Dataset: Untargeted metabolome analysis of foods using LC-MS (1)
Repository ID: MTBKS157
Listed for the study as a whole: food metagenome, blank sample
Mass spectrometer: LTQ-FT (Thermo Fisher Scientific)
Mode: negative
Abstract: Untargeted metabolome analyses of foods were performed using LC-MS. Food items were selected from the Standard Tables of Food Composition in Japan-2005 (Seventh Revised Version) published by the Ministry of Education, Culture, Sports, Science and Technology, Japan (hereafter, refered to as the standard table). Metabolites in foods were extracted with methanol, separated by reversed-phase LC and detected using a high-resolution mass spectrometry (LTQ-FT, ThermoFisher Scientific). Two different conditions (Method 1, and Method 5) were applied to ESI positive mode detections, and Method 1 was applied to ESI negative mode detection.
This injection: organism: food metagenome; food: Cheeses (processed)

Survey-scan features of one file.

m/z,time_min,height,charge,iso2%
556.315,43.80,4.4e4,1,-
954.396,43.83,6.7e4,1,-
1157.520,43.83,4.0e4,1,-
1149.610,43.83,3.3e4,1,-
613.833,43.83,3.3e4,-,-
1061.500,43.83,2.7e4,2,-
756.396,43.86,1.1e5,1,-
925.982,43.86,4.2e4,1,-
944.425,43.86,4.1e4,1,-
1049.010,43.86,3.9e4,2,-
544.290,43.86,2.7e4,-,-
768.360,43.86,2.6e4,1,-
1070.535,43.89,2.9e4,1,-
743.385,43.92,1.7e5,1,6
1107.567,43.92,1.2e5,1,23
936.498,43.92,6.1e4,1,-
424.957,43.92,2.8e4,-,-
809.480,43.95,5.6e4,1,-
1203.510,43.95,4.5e4,1,25
1000.460,43.98,1.0e5,1,16
199.905,43.98,5.9e4,-,-
690.531,43.98,4.2e4,-,-
613.808,43.98,4.1e4,-,-
960.556,43.98,3.2e4,1,-
789.176,43.98,3.1e4,-,-
200.106,43.98,2.9e4,-,-
1000.537,44.02,4.9e4,1,-
999.565,44.02,3.9e4,1,25
552.430,44.02,2.6e4,-,-
645.348,44.02,2.6e4,1,-
1015.536,44.05,1.7e5,1,12
403.173,44.05,9.0e4,1,-
665.332,44.05,8.6e4,1,10
999.438,44.05,8.0e4,1,-
1116.610,44.05,6.0e4,1,22
648.327,44.05,5.8e4,1,-
699.347,44.05,4.9e4,2,-
1128.541,44.05,4.3e4,1,20
1018.561,44.05,3.8e4,1,-
1067.486,44.05,3.5e4,1,-
1260.623,44.05,3.0e4,1,-
981.509,44.05,2.8e4,1,-
1213.628,44.05,2.7e4,2,-
628.285,44.08,1.5e5,1,-
728.385,44.08,5.4e4,1,-
991.988,44.08,3.2e4,2,-
891.411,44.08,3.2e4,1,-
792.363,44.08,2.9e4,1,-
853.470,44.11,8.8e4,1,19
937.451,44.11,3.5e4,2,-
1053.528,44.11,2.8e4,1,-
511.257,44.14,3.2e4,1,-
1245.651,44.17,5.9e4,1,29
583.274,44.17,3.6e4,1,-
817.447,44.20,1.7e5,1,9
946.539,44.20,4.7e4,1,11
622.321,44.20,4.3e4,2,-
1172.646,44.20,4.1e4,1,25
505.267,44.20,4.1e4,1,-
1129.639,44.20,3.4e4,1,25
1102.565,44.22,1.3e5,1,15
635.303,44.22,6.5e4,2,-
869.475,44.25,1.4e5,1,12
1397.705,44.25,2.9e4,1,32
984.456,44.28,6.1e4,1,-
883.469,44.28,4.8e4,2,-
633.326,44.30,1.6e5,1,-
872.427,44.33,3.2e4,1,-
690.521,44.39,5.9e4,-,-
634.311,44.39,5.9e4,1,-
613.798,44.39,5.5e4,-,-
202.109,44.39,5.4e4,-,-
805.418,44.39,5.1e4,1,-
160.882,44.42,7.2e4,-,-
435.141,44.42,5.2e4,-,-
806.377,44.42,4.8e4,-,-
376.225,44.42,4.7e4,-,-
805.349,44.42,4.0e4,-,-
161.083,44.42,3.0e4,-,-
804.353,44.46,6.5e4,1,-
1031.556,44.46,3.9e4,1,-
818.870,44.46,3.7e4,1,-
552.419,44.46,3.6e4,-,-
394.587,44.46,3.4e4,-,-
1240.550,44.46,3.0e4,1,-
918.439,44.50,6.1e4,1,16
949.539,44.50,5.5e4,1,12
690.536,44.52,4.3e4,-,-
613.816,44.52,4.2e4,-,-
641.259,44.52,3.5e4,-,-
1002.430,44.56,9.1e4,1,14
1311.695,44.56,7.1e4,2,-
1498.815,44.56,4.5e4,1,-
896.526,44.56,4.3e4,1,-
729.387,44.59,6.1e4,1,25
783.442,44.59,3.6e4,1,-
809.478,44.59,3.6e4,1,-
1030.554,44.59,3.5e4,-,-
1437.786,44.59,3.3e4,2,-
1433.836,44.59,2.5e4,1,-
